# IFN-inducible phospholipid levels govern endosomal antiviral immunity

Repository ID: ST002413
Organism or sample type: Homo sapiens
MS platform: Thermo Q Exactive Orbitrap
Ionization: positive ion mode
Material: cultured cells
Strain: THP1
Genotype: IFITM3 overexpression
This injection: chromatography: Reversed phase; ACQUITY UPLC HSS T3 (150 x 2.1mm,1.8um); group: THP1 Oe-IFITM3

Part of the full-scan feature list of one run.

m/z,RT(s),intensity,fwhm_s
521.4566,603,4.5e4,5
500.2763,603,4.3e4,3
788.4895,603,3.7e4,3
1473.1047,603,3.5e4,8
140.1047,603,3.2e4,8
864.6459,604,1.4e5,5
1476.0701,604,1.3e5,5
1452.0700,604,4.7e4,6
801.4733,604,4.4e4,6
863.6327,604,3.1e4,10
332.3309,604,2.7e4,9
809.6516,605,3.2e5,6
603.5322,605,2.8e5,8
1488.0979,605,2.7e5,5
870.6682,605,2.5e5,10
790.6432,605,2.1e5,9
714.5866,605,1.7e5,5
816.5501,605,1.7e5,6
782.6032,605,1.4e5,14
1132.7714,605,1.0e5,6
745.6250,605,8.9e4,8
155.1476,605,7.1e4,25
755.6134,605,5.4e4,3
831.6582,605,5.4e4,7
585.5229,605,4.7e4,10
285.2420,605,3.1e4,5
186.1359,605,2.9e4,4
827.6619,605,2.7e4,7
802.6062,605,1.2e5,5
872.6800,605,1.1e5,6
730.6218,605,6.4e4,3
782.5066,605,5.3e4,6
653.5488,605,4.4e4,6
660.5927,607,4.0e4,16
918.6872,607,2.1e5,5
808.6211,607,7.3e4,5
583.5122,607,6.7e4,7
464.9523,607,5.0e4,148
316.9201,607,4.1e4,35
382.9490,607,4.0e4,34
564.5353,607,3.2e4,4
817.6638,607,2.8e4,4
1359.8483,608,2.6e5,5
871.6707,608,1.5e5,9
1458.0880,608,4.4e4,9
359.2400,608,3.6e4,10
132.1429,608,3.4e4,9
213.1959,608,3.2e4,6
301.2847,608,3.1e4,11
199.0388,608,2.8e4,10
562.9290,608,2.6e4,3
217.0117,608,2.5e4,3
1333.8325,608,1.9e5,5
1354.8927,608,1.7e5,6
1328.8769,608,1.1e5,5
366.1390,608,7.9e4,5
207.2066,608,7.5e4,71
818.6013,608,5.3e4,12
1120.7691,608,4.6e4,5
544.4929,608,3.3e4,5
219.0047,608,3.0e4,7
582.5090,610,1.4e5,8
858.6675,610,1.4e5,8
754.5340,610,1.2e5,5
540.5348,610,1.1e5,7
591.5332,610,6.6e4,4
822.5957,610,4.9e4,6
347.3630,610,3.0e4,6
744.6587,610,3.0e4,4
820.6177,610,3.3e5,7
944.7010,610,1.2e5,7
799.5434,610,1.1e5,5
793.5546,610,1.0e5,8
841.6479,610,9.5e4,8
517.4250,610,6.8e4,11
820.5827,610,6.3e4,7
629.5478,610,5.3e4,5
279.1476,610,3.3e4,14
235.2329,610,2.7e4,6
676.5271,611,2.3e5,6
970.7183,611,7.7e4,6
613.5141,611,6.4e4,5
878.6729,611,4.5e4,6
183.1822,611,3.2e4,13
572.4879,612,2.4e5,5
1466.1873,612,1.6e5,5
1472.1307,612,1.4e5,8
678.5414,612,1.4e5,6
1446.1198,612,7.7e4,5
1478.0854,612,7.5e4,6
202.0922,612,3.4e4,15
561.5233,613,2.6e5,5
480.3078,613,2.0e5,6
608.5246,613,1.8e5,6
339.2888,613,1.4e5,5
1422.1246,613,1.1e5,4
462.2973,613,1.0e5,6
863.7200,613,9.1e4,8
747.5374,613,9.0e4,5
1488.1329,613,8.5e4,7
640.5865,613,8.2e4,8
1462.1164,613,8.1e4,5
1470.1216,613,7.9e4,6
863.5443,613,7.2e4,6
1428.0732,613,7.2e4,3
740.4966,613,6.9e4,3
364.2603,613,6.7e4,5
186.6488,613,6.0e4,8
570.5092,613,5.8e4,10
759.4601,613,5.1e4,5
266.2840,613,4.5e4,3
175.6333,613,4.3e4,3
1477.1557,613,4.1e4,5
131.1543,613,4.0e4,38
1434.1030,613,3.8e4,6
223.0053,613,3.4e4,13
161.0143,613,3.3e4,14
862.5442,613,3.2e4,4
132.1430,613,2.8e4,14
679.4810,613,2.7e4,10
784.5591,613,1.4e5,6
1430.0923,613,1.2e5,7
784.6202,613,1.2e5,13
776.6282,613,5.9e4,5
827.6330,613,3.9e4,7
844.5711,613,3.6e4,3
210.2044,613,2.6e4,5
186.8997,613,2.5e4,3
332.3309,613,2.4e4,14
368.4247,614,3.1e5,48
1454.0922,614,2.7e5,5
1498.1565,614,2.0e5,5
746.7140,614,4.5e4,8
877.7348,614,4.0e4,5
896.6829,614,3.6e4,5
238.0607,614,3.0e4,13
480.9261,614,2.9e4,14
184.0695,614,2.7e4,7
1480.1040,615,2.0e5,5
820.6524,615,1.8e5,8
634.5395,615,1.7e5,6
666.6018,615,7.3e4,9
853.6785,615,6.7e4,5
742.6165,615,5.9e4,8
958.7152,615,3.9e4,4
546.9552,615,2.8e4,3
797.5863,616,2.7e5,6
800.5561,616,2.7e5,6
1474.1564,616,1.8e5,5
1490.1559,616,1.2e5,10
1156.7678,616,1.1e5,6
392.2919,616,7.1e4,5
1116.7753,616,6.9e4,5
1151.8121,616,6.5e4,5
294.3154,616,5.3e4,6
399.3466,616,3.9e4,146
714.5870,616,2.8e4,6
562.9287,616,2.5e4,5
720.5532,616,2.7e5,6
854.6731,616,1.7e5,11
264.2676,616,1.1e5,5
880.6885,616,9.5e4,8
1130.7530,616,8.8e4,5
1090.7616,616,5.1e4,5
829.6766,616,4.5e4,5
879.6920,616,4.4e4,4
618.5455,616,3.6e4,5
134.0997,616,3.0e4,21
171.1854,616,3.0e4,5
226.1200,616,2.9e4,10
756.6326,618,2.0e5,5
826.5704,618,1.2e5,8
1457.1091,618,1.0e5,8
1325.8655,618,8.9e4,6
589.4945,618,5.1e4,6
828.5860,618,4.9e4,7
889.7361,618,4.4e4,5
143.1542,618,3.3e4,6
905.5554,618,3.0e4,4
691.5462,618,2.9e4,8
547.4032,618,2.4e4,8
558.5088,618,3.3e5,5
1474.1173,618,3.3e5,3
1476.1234,618,1.7e5,3
531.4404,618,1.5e5,9
1448.1006,618,1.2e5,3
523.4718,618,1.1e5,6
587.5390,618,6.6e4,8
596.5239,618,5.9e4,7
478.2927,618,5.4e4,6
658.5610,618,5.2e4,12
1463.1227,618,5.0e4,16
1117.7772,618,4.8e4,5
905.7305,618,4.6e4,5
803.4880,618,4.1e4,4
1152.8163,618,3.8e4,4
197.1515,618,3.3e4,5
804.6221,619,1.4e5,5
747.6425,619,7.9e4,3
186.6400,619,4.0e4,4
834.6767,619,4.0e4,5
784.5229,620,6.1e4,5
827.5758,620,5.7e4,11
837.6176,620,4.6e4,10
549.4875,621,2.1e5,5
285.2421,621,9.4e4,8
782.6481,621,8.3e4,8
692.6182,621,2.6e4,5
548.5396,621,1.4e5,5
589.4782,621,1.2e5,5
625.5507,621,5.9e4,6
567.4979,621,5.5e4,4
1388.9587,621,3.9e4,5
605.4539,621,2.8e4,3
566.5503,622,2.7e5,4
804.5898,622,2.3e5,11
776.6115,622,2.3e5,8
685.4349,622,1.5e5,4
808.6653,622,1.3e5,6
624.6031,622,1.2e5,5
736.5436,622,1.2e5,4
610.5757,622,1.1e5,13
1111.7873,622,7.8e4,5
761.6525,622,7.1e4,4
701.4095,622,5.5e4,4
822.5990,622,5.3e4,10
314.2765,622,4.0e4,10
758.6442,622,3.7e4,7
798.5402,622,3.7e4,8
226.2165,622,2.2e4,8
994.7151,623,1.5e5,6
311.2577,623,1.4e5,6
792.5891,623,8.6e4,8
954.7221,623,7.3e4,5
856.6889,623,7.0e4,17
1414.9732,623,6.9e4,5
630.6181,623,4.5e4,13
622.6132,623,4.3e4,3
648.6296,623,3.8e4,5
1398.9471,623,3.4e4,5
593.5136,623,3.3e4,4
693.5618,623,3.0e4,8
898.6991,623,2.5e4,4
141.1459,623,2.5e4,13
840.6469,624,2.5e5,11
968.6994,624,1.7e5,5
490.4252,624,1.2e5,4
589.4457,624,1.1e5,8
928.7076,624,9.7e4,4
1004.7716,624,5.7e4,4
604.6021,624,5.2e4,3
819.6772,624,4.8e4,5
1148.8027,624,3.8e4,3
1030.7872,624,3.2e4,4
155.1626,624,2.6e4,9
225.0023,624,2.2e4,8
264.2677,624,2.2e5,5
1122.7868,624,2.0e5,5
572.5245,624,1.2e5,7
615.4955,624,1.1e5,8
1440.9900,624,1.0e5,6
366.1392,624,8.9e4,6
651.5672,624,7.6e4,6
148.8747,624,6.1e4,5
576.5061,624,6.0e4,8
473.3988,624,5.3e4,4
148.9862,624,4.8e4,4
137.0961,624,4.0e4,326
690.2441,624,3.6e4,4
355.2881,624,2.3e4,8
742.5735,626,3.1e5,8
773.6533,626,1.7e5,5
636.5920,626,1.5e5,14
337.2733,626,6.7e4,8
1321.8720,626,4.6e4,5
797.6633,626,4.0e4,13
828.6919,626,3.5e4,3
1144.7684,626,3.2e4,3
242.0363,626,2.6e4,11
796.6646,626,4.6e4,5
770.6492,626,4.5e4,7
237.0407,626,4.3e4,171
1423.9611,626,3.9e4,5
787.6388,626,3.7e4,5
200.0957,626,3.1e4,55
802.6311,627,2.6e5,11
802.5740,627,8.4e4,5
1467.0052,627,8.3e4,5
641.5113,627,7.9e4,5
204.9949,627,6.7e4,149
677.5822,627,5.7e4,7
573.5275,627,4.9e4,6
830.6065,627,3.7e4,7
359.2578,627,2.6e4,3
266.2435,627,2.4e4,4
178.0498,627,2.3e4,4
949.7326,628,9.7e4,8
794.6037,628,9.6e4,13
537.4875,628,6.8e4,7
1390.9747,628,5.5e4,5
299.2579,628,3.9e4,9
825.6899,628,3.6e4,5
279.1478,628,2.1e4,5
598.5404,629,3.3e5,7
798.5993,629,3.2e5,5
641.5459,629,2.3e5,5
705.5613,629,1.2e5,7
660.5560,629,1.1e5,5
605.4753,629,6.0e4,4
824.6136,629,5.0e4,15
563.5032,629,5.0e4,4
140.1047,629,2.9e4,20
1416.9892,629,1.2e5,5
774.5406,629,6.2e4,7
1399.9633,629,4.5e4,5
670.5973,629,4.0e4,4
684.6132,629,3.8e4,3
206.9919,629,3.5e4,79
639.5663,629,3.5e4,5
547.4714,629,3.2e4,5
1476.1647,629,3.0e4,3
706.5736,631,2.4e5,7
1177.8287,631,7.9e4,4
462.2977,631,7.0e4,5
768.5256,631,6.5e4,4
716.6167,631,5.5e4,5
1482.1214,631,5.4e4,4
986.7491,631,3.7e4,4
1460.1410,631,3.0e5,4
960.7337,631,2.2e5,5
624.5558,631,1.9e5,5
1443.0050,631,1.8e5,6
589.5552,631,1.5e5,6
480.3084,631,1.4e5,6
603.4617,631,1.1e5,6
828.6468,631,1.0e5,9
831.6916,631,9.4e4,5
565.5668,631,8.5e4,4
573.4875,631,7.8e4,7
866.6625,631,6.9e4,13
1162.8184,631,6.4e4,7
392.2922,631,6.0e4,6
1425.9775,631,5.9e4,7
141.1327,631,5.0e4,26
294.3155,631,3.8e4,3
757.6417,631,3.2e4,5
202.0924,631,3.0e4,34
1353.8967,631,3.0e4,5
208.9907,631,2.8e4,54
132.1331,631,2.6e4,12
258.2791,631,2.6e4,10
274.2738,631,2.0e4,9
1118.7919,632,2.0e5,6
1153.8288,632,1.5e5,6
824.6507,632,1.3e5,18
662.6076,632,1.3e5,13
806.6762,632,1.0e5,8
126.3102,632,9.8e4,5
623.6183,632,5.8e4,4
766.5327,632,4.6e4,40
126.3076,632,3.6e4,3
852.6404,632,3.2e4,5
238.0608,632,3.0e4,58
134.0998,632,2.7e4,47
301.2849,632,2.6e4,48
892.6762,632,2.1e4,4
792.6701,633,2.2e5,5
264.2677,633,2.1e5,6
842.7178,633,1.8e5,5
871.7363,633,1.6e5,6
868.7333,633,1.6e5,5
1469.0204,633,1.4e5,6
599.5035,633,7.0e4,14
737.6173,633,5.1e4,10
749.5884,633,3.6e4,3
1174.7584,633,2.4e4,4
766.6546,634,3.3e5,5
806.6464,634,2.3e5,4
604.6014,634,7.7e4,3
155.1608,634,6.7e4,51
1451.9929,634,5.2e4,6
626.5355,634,3.7e4,3
825.6204,634,3.5e4,8
127.1279,634,3.2e4,42
235.2331,634,2.9e4,3
809.6509,634,2.0e5,6
684.2024,634,1.0e5,4
664.6218,634,8.0e4,5
845.7212,634,7.7e4,7
851.6364,634,5.4e4,15
141.1431,634,5.2e4,18
646.5245,634,4.0e4,8
858.7046,634,3.5e4,10
1431.0019,634,2.7e4,5
591.4956,635,2.1e5,4
686.5928,635,1.2e5,10
627.5661,635,6.8e4,4
750.5427,635,5.0e4,13
1401.9782,635,5.0e4,7
627.5356,635,3.6e4,10
